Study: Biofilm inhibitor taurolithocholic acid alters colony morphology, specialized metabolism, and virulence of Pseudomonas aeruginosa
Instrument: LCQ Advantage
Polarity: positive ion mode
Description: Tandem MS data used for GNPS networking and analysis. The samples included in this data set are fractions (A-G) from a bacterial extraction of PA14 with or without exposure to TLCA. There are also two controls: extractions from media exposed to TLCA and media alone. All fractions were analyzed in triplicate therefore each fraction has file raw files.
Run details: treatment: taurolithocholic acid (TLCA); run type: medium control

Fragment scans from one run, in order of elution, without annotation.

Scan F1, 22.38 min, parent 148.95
84.82:4 92.72:5 115.57:6 116.58:100 129.58:12 133.60:5 134.66:26 135.83:3 149.07:10

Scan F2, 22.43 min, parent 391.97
112.34:4 149.00:100 150.06:3 163.02:4 166.71:64 180.66:4 260.39:29 277.52:2 278.74:75 279.71:5

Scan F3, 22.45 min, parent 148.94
72.59:4 84.82:3 101.81:15 115.35:8 116.65:100 129.70:10 133.84:4 134.66:21 149.03:4

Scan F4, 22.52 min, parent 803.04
264.53:19 278.84:11 412.58:32 413.36:100 414.53:33 475.15:50 491.10:79 502.89:42 513.66:16 586.54:17 611.14:45 613.49:98 614.78:33 676.08:58 719.03:3 784.37:12 789.48:29 803.34:18

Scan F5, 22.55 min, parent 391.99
112.72:5 149.00:100 150.06:5 163.06:3 166.75:50 180.61:4 258.92:3 259.83:2 260.48:23 277.80:3 278.73:92 279.84:5

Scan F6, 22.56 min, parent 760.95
267.17:16 280.98:14 281.92:11 283.11:24 284.83:12 298.59:100 299.70:36 300.63:59 312.39:17 359.58:31 360.63:17 415.62:13 416.72:11 428.93:16 429.78:26 430.76:24 503.61:19 504.84:47

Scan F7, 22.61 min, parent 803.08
372.94:13 413.13:100 474.92:7 511.04:11 531.07:14 593.22:11 600.61:8 645.00:32 645.74:10 654.95:12 657.26:4 687.85:22 732.71:6 757.30:14 769.54:15 771.00:8 778.86:5 803.02:25

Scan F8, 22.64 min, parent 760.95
266.88:26 267.87:18 282.13:31 298.64:98 299.59:38 300.49:88 312.48:23 314.70:20 344.44:28 356.12:21 358.40:30 359.65:27 360.57:25 428.85:37 430.88:49 502.75:41 503.83:39 504.84:100

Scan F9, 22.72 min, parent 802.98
376.77:14 413.07:49 476.32:21 563.21:9 568.89:10 597.79:19 645.06:21 656.69:100 703.14:11 721.35:13 722.74:35 733.61:73 738.33:21 770.89:40 774.60:59 782.49:7 785.47:39 803.27:11

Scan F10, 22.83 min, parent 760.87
280.89:14 282.05:18 282.94:13 297.96:26 298.69:100 299.68:26 300.59:35 314.55:18 358.40:29 359.45:11 360.48:28 414.59:15 428.83:21 429.81:12 430.80:17 503.69:19 504.78:30 505.73:12

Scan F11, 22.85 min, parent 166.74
92.67:9 94.85:5 104.61:30 106.72:9 119.84:12 120.93:11 124.92:3 133.98:16 134.68:80 138.84:7 147.68:7 148.86:100 152.51:32 162.92:11

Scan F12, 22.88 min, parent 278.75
120.88:10 145.11:7 149.01:40 166.66:64 178.44:5 204.67:100 218.09:3 222.90:4 241.30:11 245.97:10 250.97:67 264.61:10

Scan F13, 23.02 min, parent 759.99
266.86:10 280.93:20 282.65:10 298.53:100 299.52:51 300.56:11 312.76:13 313.73:13 358.45:28 359.53:17 372.38:9 415.73:11 428.83:27 429.82:25 430.93:9 502.82:18 503.81:32 504.67:9

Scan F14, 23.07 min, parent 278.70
108.70:5 148.90:55 149.89:9 161.43:7 162.65:3 166.01:14 166.85:15 180.68:7 195.03:6 204.53:100 242.85:39 250.89:3 260.75:11 265.64:8 272.03:8

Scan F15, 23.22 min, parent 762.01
282.52:30 284.51:25 297.79:39 298.49:34 299.54:100 300.62:89 301.87:30 312.72:30 358.53:84 359.44:31 360.40:45 361.40:31 429.75:48 430.69:62 431.85:65 503.91:25 505.91:88 506.84:31

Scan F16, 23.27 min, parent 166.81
73.44:3 85.18:5 89.17:3 105.14:5 119.93:42 120.85:7 122.74:7 125.08:3 133.24:5 134.58:40 148.04:10 148.80:100 150.03:7 152.50:40 166.74:12

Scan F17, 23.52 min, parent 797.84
364.89:21 529.01:57 612.14:23 717.48:14 764.30:28 779.10:95 783.90:100 785.91:30 797.51:93

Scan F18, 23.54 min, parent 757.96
238.62:7 264.64:4 266.82:5 281.00:17 282.61:4 284.79:3 298.53:100 312.59:34 325.27:6 344.42:6 354.82:7 358.44:28 372.62:14 428.79:17 459.97:5 502.72:27 534.24:4 607.43:3

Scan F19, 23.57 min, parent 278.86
149.12:39 166.73:82 180.54:7 197.45:6 201.35:5 204.52:100 246.78:7 259.74:8 264.41:7 266.61:10 273.43:2 279.14:4

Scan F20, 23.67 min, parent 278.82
142.82:12 148.90:100 164.78:6 166.78:39 180.85:36 204.07:8 204.77:96 205.71:20 260.06:8 262.01:3 264.43:22 268.69:7

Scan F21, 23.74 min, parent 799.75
358.44:40 460.27:31 470.16:95 590.86:83 674.08:42 747.16:73 763.83:100

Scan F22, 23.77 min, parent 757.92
265.07:7 266.85:30 269.09:5 280.95:36 298.44:100 311.03:6 312.56:19 343.62:9 344.69:17 354.29:5 355.04:6 358.37:39 372.32:11 416.42:7 428.77:66 446.67:6 502.66:61 673.67:5

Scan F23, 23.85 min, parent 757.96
266.83:13 281.03:30 282.46:12 296.88:10 298.43:100 311.70:6 312.65:25 324.97:9 344.69:15 358.13:28 358.77:22 414.83:26 428.82:21 502.74:48 526.03:11 564.00:7 675.08:15 711.12:8

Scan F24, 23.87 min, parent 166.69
119.98:51 130.79:7 133.40:7 134.60:25 147.82:3 148.90:100 149.50:2 150.34:4 152.51:75 163.00:8 164.87:13 166.54:21

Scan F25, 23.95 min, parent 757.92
236.78:9 252.51:7 264.84:9 266.54:22 280.91:48 282.57:23 296.70:11 298.51:100 312.64:50 344.63:19 354.80:19 358.44:66 414.88:20 428.72:21 502.77:83 534.22:8 587.91:14 721.64:11

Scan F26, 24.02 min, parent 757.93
238.68:13 266.77:22 281.00:22 282.25:11 296.65:9 297.89:8 298.59:100 312.49:7 342.04:12 344.14:17 354.67:8 358.43:71 372.25:14 414.89:18 428.71:37 502.75:37 518.79:11 739.37:9

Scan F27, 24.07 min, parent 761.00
280.76:14 282.14:13 283.06:13 298.47:100 299.54:44 300.56:60 312.66:12 358.43:29 359.44:14 360.48:13 416.83:17 428.96:28 430.78:46 502.60:28 503.78:21 504.80:40 505.67:16 534.98:10

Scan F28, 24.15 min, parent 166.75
74.76:15 115.89:24 120.02:36 121.13:7 133.49:10 134.72:90 148.79:100 149.41:5 152.62:94 162.58:8 163.24:7 166.61:15

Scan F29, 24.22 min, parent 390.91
112.70:2 148.40:2 149.00:100 165.94:2 166.74:58 180.71:7 259.07:3 260.44:14 278.69:68

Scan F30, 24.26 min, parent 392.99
113.50:2 149.00:100 149.99:56 151.06:5 162.88:4 166.73:47 167.73:23 168.70:2 180.97:4 256.02:2 257.95:3 260.55:15 261.42:15 278.78:31 279.76:83 280.76:10 294.54:4

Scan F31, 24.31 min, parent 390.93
112.70:3 148.99:100 163.09:5 166.77:58 180.57:4 260.44:21 277.75:3 278.73:74

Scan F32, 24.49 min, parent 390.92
112.75:3 148.96:100 162.97:3 166.73:49 180.66:7 260.12:10 260.74:8 277.99:4 278.74:60

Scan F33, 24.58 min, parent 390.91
112.56:4 148.98:100 162.95:4 166.74:51 180.67:4 260.42:13 277.97:3 278.72:60

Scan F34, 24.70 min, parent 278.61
148.56:25 166.71:100 181.23:26 204.41:8 214.82:17 220.50:17 262.86:14 263.88:80 264.87:5 277.08:6

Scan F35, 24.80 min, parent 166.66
94.75:11 110.78:5 119.86:36 121.03:4 124.64:4 134.58:43 139.02:4 148.79:100 151.47:5 152.58:36 166.59:15

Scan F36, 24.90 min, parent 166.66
73.94:11 92.98:4 107.01:10 119.77:37 124.30:5 130.74:4 132.90:5 134.68:52 147.43:16 148.98:100 152.43:18 163.13:28 166.75:16

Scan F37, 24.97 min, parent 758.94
266.82:6 281.03:14 282.48:9 296.87:5 297.60:4 298.51:100 299.64:9 312.54:14 325.02:3 344.46:3 345.61:3 354.89:6 358.51:24 372.61:4 414.80:9 428.77:38 502.72:53 503.74:5

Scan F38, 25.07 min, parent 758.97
266.82:17 280.89:23 282.55:9 284.73:5 297.68:8 298.52:100 299.61:7 312.64:18 344.53:9 354.89:10 358.52:27 359.54:6 372.59:7 414.79:9 428.77:32 429.95:11 502.78:41 503.80:8

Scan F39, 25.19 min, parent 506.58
186.79:35 224.62:35 276.55:21 344.84:34 398.61:40 412.68:23 438.95:17 441.01:72 441.83:100 457.85:31 459.59:20 460.23:23 463.96:54 474.03:25 477.57:37 485.99:100 488.07:33 504.99:25

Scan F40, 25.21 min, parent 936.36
294.93:29 333.45:28 392.81:38 513.26:29 517.15:55 553.24:30 589.21:37 590.91:32 603.01:53 607.28:100 635.17:38 645.22:58 678.90:37 755.45:50 828.34:34 865.31:39 891.13:30 936.65:42

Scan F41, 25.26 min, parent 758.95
266.89:10 280.96:15 282.11:4 282.81:6 296.77:4 298.50:100 299.66:5 312.58:21 325.10:4 344.63:6 354.83:6 356.73:7 358.49:37 372.54:5 414.86:8 428.80:31 502.73:43 503.62:5

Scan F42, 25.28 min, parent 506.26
177.84:20 300.78:28 314.60:61 320.84:91 349.75:7 393.85:100 401.99:7 409.19:31 412.73:36 417.92:4 439.32:48 459.30:27 489.14:33

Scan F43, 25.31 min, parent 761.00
282.55:24 283.71:15 297.86:19 298.68:100 299.65:79 300.61:57 312.56:31 358.70:19 359.67:21 360.55:17 414.90:12 428.77:47 429.80:19 430.76:38 502.69:23 504.01:25 504.87:77 505.77:19

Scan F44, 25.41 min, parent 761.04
280.92:17 282.82:20 297.84:13 298.62:100 299.68:49 300.57:44 312.72:26 314.62:15 357.87:13 358.69:13 359.57:27 360.56:12 428.81:22 429.96:21 430.79:44 502.72:29 503.74:21 504.77:62

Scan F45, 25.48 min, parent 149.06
72.75:8 75.69:7 84.96:4 106.65:5 116.61:100 121.10:2 129.67:7 134.59:30 148.85:66

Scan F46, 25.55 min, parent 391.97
112.68:3 148.96:100 149.98:5 166.73:44 180.66:3 258.73:3 260.40:22 277.82:2 278.72:70

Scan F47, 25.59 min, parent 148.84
102.79:4 116.57:100 117.65:4 129.77:9 134.49:31 148.52:14

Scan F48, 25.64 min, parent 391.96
112.72:3 148.99:100 149.90:3 162.97:5 166.72:38 180.66:3 258.88:2 259.76:3 260.55:16 278.75:73 279.85:3

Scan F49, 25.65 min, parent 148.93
66.62:8 84.87:4 116.65:100 130.71:4 134.58:19 148.55:22

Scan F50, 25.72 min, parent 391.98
112.61:4 148.99:100 149.93:4 162.93:3 166.72:66 180.70:3 259.46:3 260.40:19 278.01:5 278.77:78 279.58:5

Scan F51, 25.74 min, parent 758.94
264.85:4 266.82:8 280.93:25 282.56:12 284.45:4 297.60:8 298.56:100 299.62:9 312.66:20 344.51:9 357.78:6 358.57:29 372.46:4 414.86:16 415.75:4 428.78:26 429.70:9 502.84:56

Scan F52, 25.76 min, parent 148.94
72.71:4 101.74:14 103.04:10 104.80:4 106.66:3 116.49:100 119.86:7 121.19:8 130.20:6 131.90:2 134.41:34 148.68:12

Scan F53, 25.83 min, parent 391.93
112.59:5 148.97:100 150.01:4 162.83:2 166.73:48 180.71:4 259.92:10 260.59:12 278.08:3 278.76:70 279.71:4

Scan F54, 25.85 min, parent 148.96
101.73:3 102.51:4 114.46:2 116.65:100 129.88:13 130.56:5 133.78:11 134.56:21 146.39:2 149.00:32

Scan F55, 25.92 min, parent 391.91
112.63:2 149.01:100 149.90:3 163.00:5 166.73:49 180.40:5 259.74:9 260.54:23 278.70:89 279.71:2

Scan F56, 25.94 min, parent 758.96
266.93:17 280.95:22 282.57:12 297.90:10 298.61:100 299.57:13 312.58:16 342.04:6 354.93:7 357.73:7 358.46:28 359.52:6 372.64:11 414.82:15 428.84:45 429.77:8 502.81:52 503.78:16

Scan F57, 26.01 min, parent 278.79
148.90:72 162.86:10 166.75:83 203.20:8 203.80:3 204.62:100 205.73:10 232.83:7 256.55:11 264.56:12 269.37:6

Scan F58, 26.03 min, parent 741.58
334.84:20 470.05:22 517.64:26 524.79:20 533.81:45 563.08:26 606.26:39 629.22:100 635.64:22 660.44:35 662.92:17 667.25:26 668.90:66 699.32:21 702.62:15 727.25:39 739.14:71 741.94:16

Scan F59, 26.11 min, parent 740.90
356.73:11 383.23:13 384.38:9 515.78:26 530.53:32 533.55:22 548.42:64 622.93:42 635.59:11 644.93:3 645.83:100 717.79:22

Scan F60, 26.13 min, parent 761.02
266.83:11 281.95:13 283.02:26 296.91:19 298.61:100 299.65:58 300.60:43 313.60:15 358.48:20 359.44:17 360.53:17 428.85:22 429.98:16 430.91:27 502.70:21 503.84:37 504.76:77 505.75:17

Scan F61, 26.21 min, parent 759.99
266.84:9 280.89:22 282.09:12 282.76:13 298.53:100 299.61:61 300.47:10 312.63:18 313.69:11 327.20:9 358.50:30 359.54:24 360.30:9 428.82:27 429.78:39 502.82:45 503.80:58 504.78:18

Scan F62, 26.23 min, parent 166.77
108.66:4 119.78:16 120.93:5 134.71:14 147.54:18 148.85:100 152.55:13 163.03:8 166.42:13

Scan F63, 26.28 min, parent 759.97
266.89:10 281.01:19 281.96:15 282.92:7 298.52:100 299.63:34 300.57:10 312.59:12 313.80:9 358.56:14 359.45:11 360.46:6 414.64:9 428.87:18 429.91:20 431.00:6 502.80:36 503.78:54

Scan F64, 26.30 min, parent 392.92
112.74:3 120.93:3 148.97:100 149.97:49 151.04:6 163.11:3 166.72:47 167.74:35 259.91:7 260.79:17 261.62:10 262.49:2 278.11:4 278.79:53 279.75:80

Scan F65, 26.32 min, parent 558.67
176.64:40 191.60:95 302.77:25 364.12:49 380.61:28 382.04:30 382.99:48 407.12:39 414.37:61 444.29:37 459.19:30 501.27:43 526.35:26 534.75:20 539.75:65 541.10:100 549.87:32 558.59:86

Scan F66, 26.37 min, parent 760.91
268.92:15 280.87:17 282.82:21 284.55:12 296.98:13 297.96:14 298.63:100 299.56:51 300.44:64 358.39:20 359.54:18 360.50:22 428.90:22 429.87:18 430.77:26 502.80:18 503.97:28 504.79:70

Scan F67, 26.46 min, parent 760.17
266.85:9 280.95:12 282.19:16 282.97:10 298.53:100 299.62:42 300.58:13 313.69:9 355.99:8 358.52:24 359.53:30 360.45:12 428.82:24 429.81:20 430.81:10 502.79:28 503.77:43 504.76:17

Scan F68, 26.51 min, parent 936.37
276.85:33 350.93:34 451.24:21 479.00:40 489.16:19 545.07:20 589.20:65 603.39:63 607.23:100 608.34:19 627.50:60 645.32:33 770.84:24 771.57:23 781.35:19 865.53:25 883.62:30 919.18:28

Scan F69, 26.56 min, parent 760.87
281.02:20 282.86:16 283.72:10 297.87:17 298.64:100 299.60:48 300.53:49 312.62:10 358.56:22 359.66:20 360.52:41 416.68:11 428.66:25 429.82:22 430.82:35 502.83:32 503.86:27 504.82:62

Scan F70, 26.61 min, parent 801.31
286.87:87 339.99:25 473.09:34 534.30:29 543.17:24 642.24:40 650.93:35 652.29:19 688.13:82 690.92:62 695.20:81 718.26:39 726.88:60 731.98:30 755.11:34 783.26:30 789.35:51 801.15:100

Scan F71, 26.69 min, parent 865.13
334.58:15 340.12:9 351.05:10 360.40:8 366.27:11 380.39:8 474.88:100 491.07:16 492.02:52 492.83:10 505.82:26 506.57:21 755.18:9 757.70:13 820.38:7 831.94:7 836.54:12 865.23:30

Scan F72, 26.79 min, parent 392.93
112.62:5 148.98:100 150.03:58 151.07:4 163.00:4 166.78:50 167.72:26 180.78:10 181.79:2 260.51:16 261.59:18 278.80:38 279.74:82 280.70:7 350.94:3 392.89:3

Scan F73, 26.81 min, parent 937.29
276.86:16 332.82:20 351.07:28 515.07:26 535.01:21 539.39:13 589.26:100 607.22:73 627.32:30 645.29:40 753.38:14 771.44:21 773.17:20 865.49:26 883.56:34 901.53:13 919.24:27 935.62:29

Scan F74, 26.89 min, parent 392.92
112.53:5 113.80:3 149.00:100 150.04:72 163.08:9 166.75:65 167.76:30 168.69:4 180.76:3 260.36:22 261.50:15 278.76:57 279.75:81 280.77:9
